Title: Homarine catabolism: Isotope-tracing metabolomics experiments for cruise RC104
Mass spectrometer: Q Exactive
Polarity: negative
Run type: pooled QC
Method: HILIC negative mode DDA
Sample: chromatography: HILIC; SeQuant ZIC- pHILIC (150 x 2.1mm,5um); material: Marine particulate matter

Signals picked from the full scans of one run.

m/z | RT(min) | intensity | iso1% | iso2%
61.9953 | 20.08 | 1.5e6 | - | -
61.0007 | 20.08 | 1.2e5 | - | -
214.0807 | 20.10 | 1.2e5 | - | -
145.0510 | 20.22 | 2.9e5 | - | -
68.0129 | 20.22 | 2.8e5 | - | -
131.0352 | 20.22 | 1.7e5 | - | -
66.0085 | 20.22 | 1.4e5 | - | -
61.9871 | 20.44 | 8.1e5 | - | -
61.0005 | 20.66 | 1.2e5 | - | -
61.9871 | 20.68 | 7.6e5 | - | -
131.0352 | 20.73 | 1.5e5 | - | -
61.9871 | 20.75 | 8.3e5 | - | -
94.9794 | 20.75 | 7.9e5 | - | -
131.0352 | 20.90 | 1.9e5 | - | -
61.9871 | 20.95 | 7.7e5 | - | -
61.0005 | 20.99 | 1.2e5 | - | -
145.0510 | 21.15 | 2.6e5 | - | -
61.9871 | 21.17 | 7.6e5 | - | -
94.9793 | 21.55 | 7.4e5 | - | -
61.0005 | 21.70 | 1.2e5 | - | -
94.9793 | 21.72 | 7.8e5 | - | -
61.0007 | 21.77 | 1.6e5 | - | -
214.0800 | 21.77 | 1.3e5 | 15 | -
131.0352 | 21.79 | 2.0e5 | 6 | -
107.0432 | 21.79 | 1.5e5 | - | -
61.9871 | 21.81 | 9.2e5 | - | -
66.0085 | 21.81 | 1.5e5 | - | -
214.0810 | 21.86 | 1.6e5 | - | -
61.0005 | 21.86 | 1.5e5 | - | -
94.9793 | 21.91 | 7.5e5 | - | -
81.0445 | 22.05 | 2.7e5 | - | -
111.0551 | 22.05 | 1.3e5 | - | -
61.0005 | 22.20 | 1.2e5 | - | -
61.9870 | 22.24 | 7.6e5 | - | -
74.9925 | 22.24 | 6.1e5 | - | -
214.0806 | 22.26 | 1.2e5 | - | -
61.9870 | 22.38 | 7.2e5 | - | -
131.0352 | 22.38 | 2.2e5 | - | -
61.9871 | 22.71 | 6.6e5 | - | -
107.0238 | 22.76 | 2.6e5 | - | -
118.0078 | 22.76 | 1.2e5 | - | -
61.0004 | 22.82 | 1.2e5 | - | -
61.9871 | 22.88 | 6.4e5 | - | -
120.9711 | 22.93 | 2.1e5 | - | -
118.0399 | 22.99 | 1.8e5 | - | -
214.0803 | 22.99 | 1.2e5 | - | -
168.9603 | 23.01 | 1.2e5 | - | -
94.9918 | 23.04 | 1.8e6 | - | -
148.9609 | 23.04 | 3.0e5 | - | -
132.9832 | 23.04 | 1.7e5 | - | -
81.0445 | 23.14 | 3.1e5 | - | -
61.0006 | 23.23 | 1.7e5 | - | -
76.9901 | 23.27 | 1.4e5 | - | -
61.9871 | 23.33 | 6.7e5 | - | -
90.9701 | 23.35 | 2.8e6 | - | -
74.9925 | 23.35 | 9.7e5 | - | -
160.0507 | 23.50 | 2.0e5 | - | -
61.0008 | 23.52 | 2.1e5 | - | -
97.0395 | 23.58 | 5.1e5 | - | -
131.0352 | 23.60 | 3.3e5 | - | -
94.9793 | 23.62 | 7.6e5 | - | -
61.9871 | 23.67 | 6.8e5 | - | -
61.0005 | 23.69 | 2.3e5 | - | -
100.0028 | 23.69 | 2.2e5 | - | -
61.0007 | 23.73 | 2.1e5 | - | -
131.0352 | 23.80 | 3.0e5 | - | -
162.0300 | 23.85 | 1.4e5 | - | -
156.9422 | 23.90 | 6.9e5 | - | -
140.9645 | 23.90 | 3.4e5 | - | -
123.0188 | 23.93 | 5.1e5 | - | -
132.0192 | 23.93 | 1.4e5 | - | -
96.9105 | 23.98 | 1.2e5 | - | -
222.9145 | 24.00 | 3.6e5 | - | -
180.9574 | 24.05 | 4.1e5 | 17 | -
61.0005 | 24.05 | 3.7e5 | - | -
153.0296 | 24.07 | 2.4e5 | - | -
286.9224 | 24.07 | 1.2e5 | - | -
92.0242 | 24.09 | 2.1e6 | - | -
95.0238 | 24.09 | 2.0e6 | - | -
65.9973 | 24.09 | 1.2e6 | - | -
119.0239 | 24.09 | 8.1e5 | 9 | -
114.0185 | 24.09 | 7.3e5 | - | -
150.0299 | 24.09 | 5.8e5 | - | -
250.9204 | 24.09 | 1.5e5 | - | -
201.0776 | 24.09 | 1.3e5 | - | -
135.0665 | 24.09 | 1.3e5 | - | -
75.0075 | 24.11 | 1.3e6 | - | -
266.9292 | 24.11 | 1.4e5 | - | -
74.0235 | 24.12 | 1.2e6 | - | -
162.0300 | 24.12 | 2.0e5 | - | -
71.0125 | 24.12 | 1.4e5 | - | -
61.0006 | 24.14 | 4.8e5 | - | -
213.0737 | 24.15 | 1.9e5 | - | -
312.9018 | 24.15 | 1.4e5 | - | -
246.9297 | 24.17 | 3.4e5 | - | -
61.0360 | 24.17 | 1.4e5 | - | -
434.8435 | 24.17 | 1.3e5 | - | -
123.0188 | 24.18 | 6.7e5 | - | -
131.0352 | 24.18 | 3.9e5 | - | -
190.0727 | 24.18 | 1.2e5 | - | -
62.9961 | 24.20 | 4.0e6 | - | -
71.0123 | 24.20 | 1.5e5 | - | -
65.9973 | 24.21 | 1.2e6 | - | -
75.0075 | 24.21 | 1.1e6 | - | -
106.0158 | 24.21 | 1.2e5 | - | -
65.0133 | 24.25 | 2.9e6 | - | -
397.8594 | 24.25 | 2.1e5 | - | -
128.0454 | 24.25 | 1.3e5 | - | -
352.8943 | 24.26 | 1.8e5 | - | -
548.8169 | 24.26 | 1.7e5 | - | -
200.9568 | 24.26 | 1.3e5 | - | -
91.0208 | 24.26 | 1.2e5 | - | -
389.8706 | 24.28 | 2.0e5 | - | -
108.0555 | 24.28 | 1.7e5 | - | -
61.0011 | 24.30 | 4.2e5 | - | -
106.0157 | 24.30 | 1.5e5 | - | -
101.0596 | 24.30 | 1.4e5 | - | -
144.0292 | 24.30 | 1.3e5 | - | -
89.0232 | 24.30 | 1.2e5 | - | -
495.8345 | 24.32 | 1.3e5 | - | -
61.0010 | 24.33 | 2.1e5 | - | -
344.8773 | 24.36 | 2.8e5 | - | -
112.9844 | 24.36 | 1.3e5 | - | -
200.0571 | 24.36 | 1.2e5 | - | -
61.1149 | 24.37 | 3.7e5 | - | -
185.9707 | 24.37 | 1.2e5 | - | -
61.0361 | 24.39 | 1.6e5 | - | -
142.0248 | 24.39 | 1.2e5 | - | -
153.0296 | 24.40 | 4.0e5 | - | -
163.0504 | 24.40 | 1.3e5 | - | -
168.0770 | 24.40 | 1.3e5 | - | -
116.0242 | 24.42 | 3.5e5 | - | -
462.8493 | 24.42 | 3.1e5 | - | -
336.8887 | 24.42 | 2.7e5 | - | -
409.8670 | 24.42 | 2.5e5 | - | -
705.7976 | 24.42 | 2.1e5 | - | -
238.9129 | 24.42 | 1.4e5 | - | -
508.8472 | 24.42 | 1.3e5 | - | -
548.8292 | 24.42 | 1.2e5 | - | -
291.8953 | 24.43 | 3.0e5 | - | -
599.8329 | 24.43 | 1.4e5 | - | -
96.0442 | 24.43 | 1.4e5 | - | -
92.0129 | 24.43 | 1.3e5 | - | -
171.0403 | 24.43 | 1.3e5 | - | -
103.0024 | 24.43 | 1.2e5 | - | -
118.0035 | 24.43 | 1.2e5 | - | -
65.9973 | 24.45 | 1.5e6 | - | -
134.0713 | 24.45 | 1.6e5 | - | -
213.0740 | 24.45 | 1.6e5 | - | -
192.0408 | 24.45 | 1.3e5 | - | -
86.0235 | 24.47 | 2.0e6 | - | -
100.9980 | 24.47 | 5.8e5 | - | -
442.8526 | 24.47 | 1.6e5 | - | -
80.0003 | 24.47 | 1.6e5 | - | -
767.4131 | 24.47 | 1.4e5 | - | -
135.0383 | 24.47 | 1.2e5 | - | -
114.0297 | 24.47 | 1.2e5 | - | -
580.8128 | 24.49 | 1.5e5 | - | -
772.2455 | 24.49 | 1.4e5 | - | -
399.8837 | 24.51 | 1.3e5 | - | -
174.0665 | 24.52 | 1.5e5 | - | -
109.9848 | 24.52 | 1.2e5 | - | -
378.8861 | 24.54 | 1.4e6 | - | -
348.3875 | 24.54 | 1.3e6 | - | -
462.8684 | 24.54 | 5.9e5 | - | -
546.8503 | 24.54 | 2.7e5 | - | -
504.8595 | 24.54 | 2.3e5 | - | -
686.2766 | 24.54 | 2.1e5 | - | -
325.9039 | 24.54 | 2.1e5 | - | -
315.4016 | 24.54 | 1.7e5 | - | -
376.9067 | 24.54 | 1.4e5 | - | -
724.7731 | 24.54 | 1.3e5 | - | -
886.7258 | 24.54 | 1.2e5 | - | -
272.9218 | 24.55 | 3.4e6 | - | -
335.8997 | 24.55 | 8.5e5 | - | -
256.9267 | 24.55 | 7.3e5 | - | -
526.8413 | 24.55 | 6.6e5 | - | -
336.8949 | 24.55 | 6.0e5 | - | -
296.9192 | 24.55 | 4.6e5 | - | -
610.8236 | 24.55 | 2.4e5 | - | -
480.8531 | 24.55 | 2.4e5 | - | -
716.7886 | 24.55 | 2.0e5 | - | -
417.8557 | 24.55 | 2.0e5 | - | -
666.7815 | 24.55 | 1.9e5 | - | -
632.7928 | 24.57 | 9.1e5 | - | -
199.9547 | 24.57 | 2.8e5 | - | -
187.9547 | 24.57 | 2.6e5 | - | -
81.9898 | 24.57 | 2.5e5 | - | -
580.3126 | 24.57 | 2.3e5 | - | -
826.7296 | 24.57 | 2.0e5 | - | -
395.3717 | 24.57 | 1.5e5 | - | -
165.0773 | 24.57 | 1.2e5 | - | -
65.9973 | 24.58 | 1.2e6 | - | -
402.8834 | 24.58 | 3.7e5 | - | -
420.8643 | 24.58 | 2.9e5 | - | -
381.8797 | 24.58 | 2.2e5 | - | -
614.8008 | 24.58 | 2.1e5 | - | -
348.8937 | 24.58 | 1.9e5 | - | -
168.9722 | 24.58 | 1.8e5 | - | -
482.8711 | 24.58 | 1.3e5 | - | -
206.9494 | 24.59 | 1.4e6 | - | -
557.8414 | 24.59 | 2.8e5 | - | -
128.9794 | 24.59 | 2.6e5 | - | -
877.7075 | 24.59 | 2.5e5 | - | -
270.9425 | 24.59 | 2.3e5 | - | -
227.9475 | 24.59 | 2.0e5 | - | -
99.0052 | 24.59 | 1.6e5 | - | -
411.8839 | 24.59 | 1.4e5 | - | -
195.0517 | 24.59 | 1.3e5 | - | -
121.0275 | 24.59 | 1.3e5 | - | -
146.0714 | 24.59 | 1.2e5 | - | -
65.0133 | 24.61 | 3.4e6 | - | -
453.8501 | 24.61 | 1.4e6 | - | -
152.0456 | 24.61 | 1.0e6 | - | -
100.0004 | 24.61 | 7.5e5 | - | -
135.0189 | 24.61 | 5.2e5 | - | -
155.9643 | 24.61 | 3.7e5 | - | -
560.3159 | 24.61 | 3.4e5 | - | -
732.0927 | 24.61 | 2.6e5 | - | -
707.7699 | 24.61 | 2.6e5 | - | -
162.0300 | 24.61 | 2.4e5 | - | -
205.9416 | 24.61 | 2.2e5 | - | -
115.9715 | 24.61 | 2.2e5 | - | -
375.3756 | 24.61 | 2.1e5 | - | -
61.0167 | 24.61 | 1.8e5 | - | -
142.0248 | 24.61 | 1.6e5 | - | -
148.0142 | 24.61 | 1.5e5 | - | -
686.7769 | 24.61 | 1.3e5 | - | -
61.0006 | 24.62 | 5.1e5 | - | -
537.8322 | 24.62 | 3.9e5 | - | -
349.8833 | 24.62 | 3.4e5 | - | -
613.2983 | 24.62 | 3.3e5 | - | -
111.9742 | 24.62 | 2.5e5 | - | -
137.9536 | 24.62 | 2.4e5 | - | -
146.9787 | 24.62 | 1.8e5 | - | -
454.3520 | 24.62 | 1.7e5 | - | -
449.8609 | 24.62 | 1.5e5 | - | -
245.9345 | 24.62 | 1.3e5 | - | -
157.0609 | 24.62 | 1.3e5 | - | -
389.8705 | 24.62 | 1.2e5 | - | -
295.9069 | 24.64 | 8.6e5 | - | -
654.7880 | 24.64 | 6.8e5 | - | -
243.9188 | 24.64 | 4.4e5 | - | -
844.7198 | 24.64 | 2.7e5 | - | -
696.7793 | 24.64 | 2.4e5 | - | -
442.8649 | 24.64 | 2.4e5 | - | -
632.8063 | 24.64 | 2.2e5 | - | -
322.3935 | 24.64 | 2.0e5 | - | -
838.0571 | 24.64 | 1.6e5 | - | -
515.8315 | 24.64 | 1.4e5 | - | -
126.0379 | 24.64 | 1.2e5 | - | -
665.7790 | 24.65 | 1.6e6 | - | -
685.7744 | 24.65 | 1.1e6 | - | -
590.8148 | 24.65 | 8.1e5 | - | -
507.8355 | 24.65 | 5.4e5 | - | -
825.7288 | 24.65 | 4.0e5 | - | -
683.4397 | 24.65 | 3.9e5 | - | -
547.8282 | 24.65 | 2.4e5 | - | -
270.9287 | 24.65 | 2.2e5 | - | -
655.2895 | 24.65 | 2.0e5 | - | -
102.0548 | 24.65 | 1.7e5 | - | -
61.0360 | 24.65 | 1.5e5 | - | -
601.8057 | 24.67 | 5.0e5 | - | -
643.7967 | 24.67 | 3.0e5 | - | -
769.7707 | 24.67 | 1.9e5 | - | -
739.2587 | 24.67 | 1.8e5 | - | -
633.2946 | 24.67 | 1.8e5 | - | -
311.9304 | 24.67 | 1.5e5 | - | -
296.9078 | 24.68 | 4.6e5 | - | -
336.9006 | 24.68 | 4.6e5 | - | -
694.8062 | 24.68 | 2.5e5 | - | -
161.9752 | 24.68 | 2.4e5 | - | -
685.7890 | 24.68 | 1.8e5 | - | -
772.2446 | 24.68 | 1.7e5 | 74 | -
112.9981 | 24.68 | 1.6e5 | - | -
400.8678 | 24.70 | 3.3e7 | 4 | 2
294.9036 | 24.70 | 3.0e7 | - | -
334.8963 | 24.70 | 2.6e7 | - | -
347.8858 | 24.70 | 1.5e7 | 4 | -
144.9744 | 24.70 | 1.4e7 | - | -
367.8820 | 24.70 | 1.2e7 | 5 | -
506.8320 | 24.70 | 6.6e6 | - | -
484.8503 | 24.70 | 3.0e6 | 7 | -
718.7612 | 24.70 | 2.3e6 | - | -
314.9000 | 24.70 | 2.0e6 | - | -
140.9771 | 24.70 | 1.7e6 | - | -
356.9041 | 24.70 | 1.3e6 | - | -
312.9143 | 24.70 | 1.3e6 | - | -
389.8770 | 24.70 | 1.2e6 | - | -
440.8863 | 24.70 | 1.1e6 | - | -
579.8106 | 24.70 | 1.0e6 | - | -
368.3837 | 24.70 | 1.0e6 | 63 | -
431.8681 | 24.70 | 6.7e5 | - | -
652.7896 | 24.70 | 5.6e5 | - | -
568.8326 | 24.70 | 5.5e5 | - | -
295.4053 | 24.70 | 5.3e5 | - | -
473.8593 | 24.70 | 4.8e5 | - | -
250.9396 | 24.70 | 4.6e5 | - | -
515.8503 | 24.70 | 4.3e5 | - | -
205.9653 | 24.70 | 3.9e5 | - | -
674.7964 | 24.70 | 3.7e5 | - | -
271.9378 | 24.70 | 3.5e5 | - | -
343.8964 | 24.70 | 3.4e5 | - | -
754.0826 | 24.70 | 2.8e5 | - | -
253.9270 | 24.70 | 2.5e5 | - | -
508.8364 | 24.70 | 2.3e5 | - | -
359.8915 | 24.70 | 2.3e5 | - | -
183.9833 | 24.70 | 2.0e5 | - | -
217.9392 | 24.70 | 1.9e5 | - | -
719.2630 | 24.70 | 1.9e5 | - | -
211.9524 | 24.70 | 1.9e5 | - | -
736.7981 | 24.70 | 1.7e5 | - | -
855.7249 | 24.70 | 1.7e5 | - | -
866.7157 | 24.70 | 1.5e5 | - | -
363.8865 | 24.70 | 1.5e5 | - | -
767.4133 | 24.70 | 1.3e5 | - | -
261.9177 | 24.70 | 1.3e5 | - | -
817.3965 | 24.70 | 1.3e5 | - | -
96.0272 | 24.70 | 1.2e5 | - | -
792.2411 | 24.70 | 1.2e5 | - | -
268.9245 | 24.71 | 1.2e7 | 2 | -
440.8605 | 24.71 | 8.6e6 | 5 | -
612.7965 | 24.71 | 6.9e6 | 9 | -
184.9673 | 24.71 | 4.2e6 | 3 | -
546.8248 | 24.71 | 3.2e6 | - | -
559.8142 | 24.71 | 1.9e6 | 11 | -
738.7567 | 24.71 | 8.0e5 | - | -
526.8285 | 24.71 | 7.7e5 | - | -
277.9247 | 24.71 | 6.2e5 | - | -
165.9725 | 24.71 | 4.7e5 | - | -
802.7434 | 24.71 | 4.4e5 | - | -
495.8414 | 24.71 | 3.1e5 | - | -
293.9198 | 24.71 | 2.8e5 | - | -
663.8062 | 24.71 | 2.7e5 | - | -
749.7612 | 24.71 | 2.5e5 | - | -
648.1178 | 24.71 | 2.3e5 | - | -
864.7176 | 24.71 | 1.4e5 | - | -
103.0024 | 24.71 | 1.3e5 | - | -
399.8839 | 24.71 | 1.2e5 | - | -
556.8058 | 24.71 | 1.2e5 | - | -
824.7255 | 24.73 | 3.7e6 | - | -
202.9521 | 24.73 | 2.2e6 | - | -
401.3696 | 24.73 | 1.1e6 | - | -
177.9464 | 24.73 | 6.2e5 | - | -
283.9115 | 24.73 | 4.3e5 | - | -
758.7535 | 24.73 | 3.6e5 | - | -
652.8150 | 24.73 | 2.3e5 | - | -
390.3789 | 24.73 | 1.5e5 | - | -
641.8246 | 24.73 | 1.4e5 | - | -
455.8476 | 24.73 | 1.3e5 | - | -
271.9140 | 24.73 | 1.2e5 | - | -
771.7432 | 24.74 | 6.7e5 | - | -
621.8150 | 24.74 | 4.8e5 | - | -
666.2810 | 24.74 | 3.1e5 | - | -
145.9778 | 24.74 | 2.7e5 | - | -
633.7948 | 24.74 | 1.7e5 | - | -
833.7426 | 24.74 | 1.5e5 | - | -
524.8687 | 24.74 | 1.2e5 | - | -
97.0395 | 24.75 | 1.5e6 | - | -
791.7386 | 24.75 | 5.2e5 | - | -
495.8423 | 24.75 | 2.9e5 | - | -
760.7518 | 24.75 | 2.8e5 | - | -
719.7644 | 24.75 | 2.6e5 | - | -
886.7257 | 24.75 | 1.4e5 | - | -
207.0883 | 24.75 | 1.4e5 | - | -
80.0129 | 24.75 | 1.3e5 | - | -
206.0566 | 24.75 | 1.3e5 | - | -
129.9746 | 24.75 | 1.2e5 | - | -
579.8238 | 24.77 | 4.4e5 | - | -
362.8913 | 24.77 | 4.3e5 | - | -
468.8553 | 24.77 | 2.6e5 | - | -
420.8775 | 24.77 | 2.4e5 | - | -
342.3896 | 24.77 | 1.6e5 | - | -
75.0075 | 24.78 | 1.7e6 | - | -
65.9973 | 24.80 | 2.0e6 | - | -
71.9816 | 24.80 | 6.9e5 | - | -
100.9980 | 24.80 | 6.8e5 | - | -
153.0296 | 24.80 | 3.8e5 | - | -
739.7597 | 24.80 | 1.4e5 | - | -
99.9765 | 24.81 | 1.9e5 | - | -
716.7876 | 24.82 | 1.7e5 | - | -
486.8549 | 24.82 | 1.2e5 | - | -
620.7835 | 24.85 | 1.7e5 | - | -
61.0009 | 24.88 | 2.9e5 | - | -
61.0167 | 24.88 | 2.1e5 | - | -
61.1148 | 24.89 | 3.7e5 | - | -
96.9589 | 24.94 | 8.2e5 | - | -
118.9409 | 24.94 | 3.1e5 | - | -
